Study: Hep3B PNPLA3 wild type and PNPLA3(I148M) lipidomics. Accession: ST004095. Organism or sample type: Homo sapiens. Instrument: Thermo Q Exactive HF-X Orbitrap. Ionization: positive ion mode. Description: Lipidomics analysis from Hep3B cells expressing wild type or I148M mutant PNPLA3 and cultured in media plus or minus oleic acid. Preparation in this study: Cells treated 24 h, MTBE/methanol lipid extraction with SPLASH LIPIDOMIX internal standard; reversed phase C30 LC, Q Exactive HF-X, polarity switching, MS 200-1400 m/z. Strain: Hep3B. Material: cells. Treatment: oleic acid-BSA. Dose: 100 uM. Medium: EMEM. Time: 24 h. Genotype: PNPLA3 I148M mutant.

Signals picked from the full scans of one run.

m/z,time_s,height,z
900.5594,562,2.7e6,1
623.5027,562,2.2e6,1
942.5811,562,9.5e5,1
883.5325,562,8.2e5,1
826.5351,563,3.6e6,1
790.5574,563,3.5e6,1
337.2734,563,2.4e6,1
764.5125,563,1.9e6,-
773.5313,563,1.2e6,1
698.5562,564,6.5e5,-
850.5960,565,6.4e5,1
874.5570,565,1.2e6,1
880.5855,565,9.2e5,1
727.5741,566,2.5e6,1
776.5188,567,1.6e6,-
749.5575,567,6.8e5,-
716.5212,568,1.2e6,-
926.5747,569,7.1e6,1
649.5185,569,5.1e6,1
909.5479,569,1.8e6,1
710.0202,569,8.6e5,-
699.0884,569,8.3e5,-
748.5509,570,1.2e6,-
742.4777,570,1.1e6,1
931.5294,570,9.1e5,1
784.4871,570,7.6e5,1
777.5219,570,6.9e5,-
704.4657,572,8.9e5,1
750.5071,572,8.8e5,1
677.5588,573,3.6e6,1
662.4752,573,1.0e6,1
608.4643,573,9.7e5,1
830.4969,573,8.7e5,1
623.5024,573,7.9e5,1
712.4910,574,2.3e6,1
566.4183,574,1.2e6,1
704.5784,575,1.2e6,-
704.5946,575,1.0e6,-
747.6645,575,7.1e5,-
830.5688,578,6.0e6,1
924.2693,578,8.7e5,1
856.5107,579,1.5e6,1
650.5209,579,7.7e5,-
734.5690,579,6.8e5,-
788.5221,582,3.4e6,1
881.5148,582,3.0e6,1
774.5701,582,1.7e6,1
768.4926,582,1.5e6,1
708.5537,582,6.5e5,1
802.5350,583,4.8e6,1
1249.7382,583,2.6e6,1
1040.6734,583,1.3e6,1
876.8014,583,6.1e5,-
766.5950,583,5.8e5,1
1227.7567,584,6.4e6,1
1244.7828,584,3.2e6,1
750.5627,584,1.3e6,-
597.4879,584,7.4e5,-
736.5468,584,6.1e5,1
711.5404,585,6.9e6,1
325.2735,585,6.1e5,-
369.3511,585,6.0e5,-
688.4905,586,2.2e6,1
816.5740,586,1.3e6,1
790.5891,586,6.5e5,-
1460.0683,586,6.2e5,1
339.2890,587,3.3e6,-
856.5848,587,2.9e6,1
840.5733,587,1.9e6,1
721.5862,587,1.2e6,-
387.2889,587,9.7e5,-
751.5678,587,7.6e5,-
724.8021,588,1.2e6,-
736.3413,588,1.1e6,-
910.5493,588,8.5e5,-
929.5118,588,8.1e5,-
826.5940,588,7.9e5,-
1720.0750,588,6.9e5,-
1574.1010,588,6.3e5,1
1737.1012,589,8.5e5,1
694.8815,589,5.9e5,-
852.5592,590,8.1e6,1
549.4872,590,2.9e6,1
1770.0897,590,2.6e6,1
1615.0784,590,1.8e6,1
923.4960,590,1.8e6,1
767.5396,590,1.2e6,-
742.5377,590,1.1e6,1
1787.6202,590,1.1e6,-
603.2921,590,8.7e5,-
581.3083,590,8.1e5,-
907.5298,591,8.8e6,1
1792.0693,591,1.1e6,1
731.6011,591,7.3e5,-
361.2731,591,7.1e5,-
340.2925,591,6.5e5,-
630.1172,591,6.1e5,-
786.5996,591,6.1e5,-
958.6009,592,7.1e5,1
776.5790,592,1.5e6,1
930.5157,592,5.8e5,-
792.5533,593,5.3e6,1
784.5118,594,8.0e6,1
734.4964,594,5.2e6,1
911.5656,594,9.8e5,1
214.3650,594,5.7e5,-
928.5910,595,4.2e6,1
651.5344,595,2.6e6,1
720.4957,595,1.7e6,1
704.6308,595,5.9e5,-
719.5703,598,2.1e6,1
714.5055,599,3.7e6,1
724.6028,599,1.2e6,-
800.5896,600,6.2e5,-
778.5354,600,7.0e6,1
878.5748,600,6.7e6,1
601.5186,600,6.1e6,1
750.5079,600,2.9e6,1
861.5475,600,2.1e6,1
782.4946,600,8.3e5,-
883.5304,600,7.9e5,1
822.5262,600,6.3e5,1
832.5105,601,1.8e6,1
794.5072,601,7.0e5,1
818.5689,602,3.6e6,1
764.5511,602,6.6e5,-
715.5741,603,5.0e6,1
520.5084,606,2.2e6,1
1006.6680,606,1.8e6,1
824.5909,606,1.4e6,1
747.5172,606,7.2e5,-
1046.6589,607,4.0e6,1
1041.7039,607,3.4e6,1
723.6010,607,2.5e6,-
818.5083,607,1.9e6,1
835.5877,607,1.5e6,1
836.5439,608,4.7e6,1
786.9689,608,7.6e5,-
938.5100,608,5.7e5,-
776.5218,609,4.7e6,1
702.5345,609,1.2e6,-
774.2178,609,9.1e5,-
282.2789,609,6.3e5,-
524.5037,609,1.3e6,1
799.9154,609,6.7e5,-
813.3058,609,6.5e5,-
850.6050,610,1.3e6,-
806.4981,611,1.2e6,-
214.3657,611,7.6e5,-
896.5397,611,6.1e5,-
786.5299,612,4.4e6,1
844.5254,612,1.5e6,1
842.5893,612,9.6e5,1
1518.0524,612,8.3e5,1
722.5691,612,7.5e5,1
1476.0051,612,7.1e5,1
840.5535,612,5.8e5,-
597.4876,613,4.0e6,1
570.5468,614,4.3e6,1
847.6023,614,3.1e6,1
760.4858,614,2.4e6,-
1544.0697,614,1.7e6,1
851.6098,614,7.9e5,-
1502.0230,615,9.3e5,1
731.6660,615,6.1e5,1
866.5894,616,8.1e5,1
808.4846,618,9.1e5,-
369.3511,618,7.3e5,-
723.5741,618,7.1e5,-
707.6055,618,4.6e6,1
601.5186,618,3.7e6,1
878.5743,618,3.6e6,1
861.5470,618,1.2e6,1
708.5534,618,1.2e6,1
1494.0549,618,7.3e5,1
702.6509,619,7.6e6,-
623.5027,619,6.8e6,1
786.5006,619,5.6e6,1
313.2733,619,3.9e6,1
1528.0371,619,3.0e6,1
766.5589,619,2.4e6,1
749.5328,619,2.0e6,1
1570.0840,619,1.3e6,1
227.0702,619,1.1e6,-
703.5442,619,7.7e5,-
758.3838,619,7.0e5,-
770.7370,619,6.9e5,-
574.4463,619,6.6e5,-
802.4725,619,6.4e5,-
1050.6936,620,1.6e6,1
731.6843,620,7.6e5,-
771.5154,620,7.3e5,-
1520.0666,620,6.8e5,1
1482.0529,620,6.4e5,1
696.4962,620,6.3e5,-
728.6746,620,6.1e5,-
1539.0632,621,7.4e5,1
1649.0654,621,6.0e5,-
1651.0753,621,5.9e5,-
492.4771,622,5.1e6,1
532.4699,622,4.1e6,1
510.4878,622,3.6e6,1
664.5272,622,3.2e6,1
822.5272,622,2.7e6,1
907.5312,622,1.2e6,1
758.6767,622,7.1e5,1
729.6611,623,5.6e6,1
885.5486,623,3.7e6,1
726.5062,623,2.0e6,1
884.6075,623,1.5e6,1
743.6762,623,9.4e5,1
667.6602,624,1.3e6,1
788.5237,624,9.4e5,-
676.4907,624,5.7e5,-
727.6702,625,1.2e6,-
384.3257,625,9.6e5,-
647.6452,625,8.4e5,1
744.6968,625,7.9e5,1
386.3413,625,7.0e5,-
862.6247,626,4.4e6,1
909.5454,626,2.4e6,1
691.5742,626,1.6e6,1
589.5188,626,1.1e6,1
887.5637,627,7.2e6,1
755.5567,627,3.7e6,-
651.5343,627,1.1e6,1
882.6011,627,9.8e5,1
866.5764,627,7.4e5,1
772.5495,627,7.2e5,-
709.6914,627,7.1e5,1
928.5915,627,1.7e6,1
785.5795,627,1.3e6,-
816.5491,627,8.4e5,-
1679.1302,627,7.3e5,1
791.5402,627,6.8e5,-
820.5177,627,6.7e5,-
603.5338,628,1.4e6,1
734.5687,628,1.2e6,1
797.5304,629,5.1e6,1
690.5403,629,1.8e6,1
748.5108,629,1.3e6,-
813.4978,629,9.3e5,-
1567.1153,629,9.3e5,1
848.6002,629,6.5e5,-
873.5508,630,2.4e6,-
821.5905,630,6.0e5,-
741.5596,630,5.9e5,-
836.5911,630,5.7e5,-
752.5212,631,7.2e6,1
890.5752,631,6.2e6,1
613.5191,631,4.8e6,1
750.5644,631,2.6e6,1
1500.0996,631,1.5e6,1
1478.1152,632,4.5e6,1
786.5282,632,4.0e6,1
639.5329,632,7.3e5,-
741.5284,633,6.3e6,1
1077.3410,633,2.2e6,-
874.5534,633,1.0e6,-
703.7102,634,1.9e6,-
740.5587,634,7.6e5,-
703.5181,634,8.5e6,-
703.4211,634,1.4e6,-
714.5620,634,9.1e5,-
703.6674,635,4.2e6,-
703.7299,635,2.1e6,-
1076.8413,635,2.1e6,1
1073.8318,635,1.1e6,-
723.5490,635,9.8e5,-
669.6215,635,7.8e5,-
1486.1382,635,6.2e5,-
1428.1233,636,4.3e6,1
703.4403,636,1.7e6,-
726.0598,636,9.5e5,-
747.6095,636,9.0e5,-
698.1476,637,6.6e6,-
1065.8494,637,1.6e6,2
1467.1025,637,1.3e6,1
1417.6305,637,1.3e6,-
1459.1198,637,1.3e6,1
1483.1161,637,1.1e6,-
1445.1269,638,6.0e6,1
685.5668,638,4.3e6,1
569.5417,638,3.9e6,-
376.3953,638,3.6e6,-
699.1414,638,3.3e6,-
703.9163,638,3.0e6,-
723.0486,638,2.5e6,-
703.2150,638,1.8e6,-
793.5419,638,1.7e6,-
774.5270,638,1.5e6,-
600.4673,638,1.2e6,-
391.7772,638,1.1e6,-
563.5042,638,9.9e5,-
812.5437,639,7.4e6,1
709.0641,639,6.3e6,-
710.0783,639,2.9e6,-
811.5306,639,1.7e6,-
743.5339,639,1.2e6,-
704.2358,639,1.1e6,-
1485.1314,639,1.0e6,-
710.5827,639,9.8e5,2
850.6033,639,7.8e5,-
702.6521,640,3.8e6,-
661.5283,640,3.2e6,1
729.6613,640,3.2e6,1
558.4852,640,3.1e6,-
703.2487,640,1.6e6,-
836.5434,640,1.5e6,-
665.6556,641,7.6e6,1
667.6141,641,6.1e6,1
1509.1363,641,5.7e6,1
777.5830,641,2.4e6,-
745.6553,641,2.4e6,-
723.6005,641,1.4e6,-
909.6214,641,1.3e6,-
766.5691,641,1.3e6,-
908.6163,641,1.2e6,-
716.5554,641,1.1e6,-
201.6436,641,8.0e5,-
1612.1305,642,3.6e6,1
844.5258,642,2.2e6,1
1535.1500,642,1.3e6,-
1562.1153,642,9.8e5,-
1442.2159,642,9.6e5,-
1409.1035,643,3.5e6,1
813.3085,643,1.9e6,-
688.6346,643,1.0e6,-
1513.1033,643,5.2e6,-
776.5812,643,3.7e6,-
799.9149,643,2.5e6,-
820.5861,643,1.7e6,-
1515.1102,643,1.5e6,-
800.9062,643,1.3e6,-
814.3216,643,1.3e6,-
201.6385,643,9.7e5,-
798.5286,644,2.2e6,1
732.8141,644,9.5e5,-
760.6285,645,8.5e6,1
737.6400,645,7.5e6,-
709.5830,645,1.4e6,-
706.5944,646,4.7e6,-
707.5998,646,4.5e6,1
1514.1063,646,3.1e6,-
712.5446,646,1.8e6,-
826.5980,646,1.0e6,-
858.5994,647,1.3e6,-
870.5411,647,9.2e5,-
1512.0978,648,5.4e6,-
702.0714,648,2.2e6,-
1444.1764,648,1.6e6,1
1638.1467,648,1.4e6,1
902.8152,648,8.7e5,-
208.1474,648,7.2e5,-
701.0822,649,5.4e6,-
712.0608,649,5.2e6,-
722.5525,649,4.5e6,1
744.4959,649,4.1e6,1
713.0732,649,2.3e6,-
839.6508,649,1.9e6,-
751.5720,649,1.9e6,-
825.6085,649,1.7e6,-
859.6030,649,1.3e6,-
840.6670,649,1.0e6,-
208.1426,649,9.6e5,-
1488.0985,649,9.2e5,-
706.1893,650,1.4e6,2
715.5089,650,1.2e6,-
866.5683,650,1.2e6,-
1665.1660,650,1.0e6,-
700.6046,650,8.6e5,-
1596.1017,650,4.4e6,1
786.5021,650,4.1e6,1
1565.1341,650,2.9e6,1
750.5747,650,1.8e6,-
1468.0953,650,1.7e6,-
702.5363,650,1.7e6,-
1436.1255,650,1.2e6,-
683.6089,650,1.1e6,-
657.5928,650,9.4e5,-
1528.0367,651,8.0e6,1
520.5093,651,3.4e6,1
540.4468,651,1.1e6,-
682.5611,652,7.6e6,1
704.5215,652,1.8e6,-
1622.1162,653,1.9e6,1
1494.1121,653,1.5e6,-
653.5494,654,3.3e6,-
214.3598,654,2.1e6,-
930.6034,655,3.2e6,1
797.0728,655,1.8e6,-
732.6965,655,1.6e6,-
664.4916,656,3.6e6,1
1603.0540,656,1.4e6,-
739.5971,656,1.2e6,-
812.5176,657,7.6e6,1
1544.0647,657,1.6e6,-
627.5345,658,4.5e6,1
904.5904,658,4.2e6,1
887.5615,658,1.7e6,-
